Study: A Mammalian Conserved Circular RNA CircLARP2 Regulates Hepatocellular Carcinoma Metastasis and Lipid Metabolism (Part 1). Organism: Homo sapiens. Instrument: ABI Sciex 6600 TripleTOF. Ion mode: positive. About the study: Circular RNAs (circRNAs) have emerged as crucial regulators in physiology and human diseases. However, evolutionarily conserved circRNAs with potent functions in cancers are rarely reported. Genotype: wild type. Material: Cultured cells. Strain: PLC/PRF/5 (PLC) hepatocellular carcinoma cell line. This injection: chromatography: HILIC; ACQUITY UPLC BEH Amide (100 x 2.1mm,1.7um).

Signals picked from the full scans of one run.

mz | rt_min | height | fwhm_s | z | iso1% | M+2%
1340.8952 | 8.70 | 5.2e6 | 8 | 2 | 155 | -
752.5566 | 8.70 | 1.7e6 | 9 | 1 | 53 | -
715.5733 | 8.72 | 7.6e6 | 9 | 1 | 43 | -
828.5492 | 8.72 | 6.3e6 | 12 | 1 | 59 | -
738.5418 | 8.72 | 2.8e6 | 9 | 1 | 55 | -
686.5078 | 8.72 | 2.1e6 | 8 | 1 | 38 | -
1498.0782 | 8.73 | 2.3e6 | 8 | 1 | 69 | -
1436.0654 | 8.76 | 5.6e6 | 4 | 1 | 109 | 54
1474.0819 | 8.76 | 4.0e6 | 8 | 1 | 102 | 44
1448.0657 | 8.76 | 2.8e6 | 8 | 1 | 64 | 49
1524.0975 | 8.76 | 2.5e6 | 8 | 1 | 110 | 90
1458.0482 | 8.76 | 1.7e6 | 6 | 1 | 69 | 52
1563.1153 | 8.76 | 1.4e6 | 8 | 1 | 42 | -
1496.0639 | 8.76 | 1.4e6 | 8 | 1 | 91 | -
1513.1001 | 8.76 | 1.3e6 | 12 | - | - | -
741.5515 | 8.77 | 4.4e6 | 8 | 1 | 42 | -
651.5332 | 8.77 | 2.7e6 | 10 | - | - | -
873.5462 | 8.77 | 2.3e6 | 8 | 1 | 47 | -
890.5729 | 8.77 | 2.3e6 | 8 | - | - | -
720.4961 | 8.77 | 2.1e6 | 8 | 1 | 73 | 33
615.5241 | 8.77 | 1.5e6 | 7 | - | - | -
808.5045 | 8.77 | 1.4e6 | 12 | 1 | 53 | -
895.5281 | 8.79 | 2.0e6 | 6 | 1 | 49 | -
613.5175 | 8.82 | 1.3e7 | 8 | 1 | 42 | -
909.5443 | 8.82 | 2.2e6 | 9 | 1 | 46 | 29
1103.6581 | 8.82 | 2.1e6 | 7 | 1 | 50 | -
918.6038 | 8.82 | 1.3e6 | 6 | - | - | -
891.5760 | 8.82 | 1.3e6 | 6 | - | - | -
627.5332 | 8.84 | 1.8e7 | 9 | 1 | 45 | -
1065.7021 | 8.84 | 1.2e7 | 5 | 1 | 59 | 23
776.5565 | 8.84 | 9.7e6 | 8 | 1 | 51 | -
834.5845 | 8.84 | 7.5e6 | 5 | 1 | 49 | -
639.5333 | 8.84 | 5.9e6 | 5 | 1 | 39 | 10
589.5177 | 8.84 | 5.5e6 | 10 | 1 | 40 | 13
712.5248 | 8.84 | 5.2e6 | 6 | 1 | 41 | -
584.5598 | 8.84 | 5.2e6 | 7 | 1 | 35 | 14
904.5884 | 8.84 | 3.5e6 | 6 | 1 | 61 | -
1047.6938 | 8.84 | 3.4e6 | 3 | 1 | 69 | 24
882.5981 | 8.84 | 3.1e6 | 5 | 1 | 53 | -
689.5284 | 8.84 | 3.1e6 | 15 | - | - | -
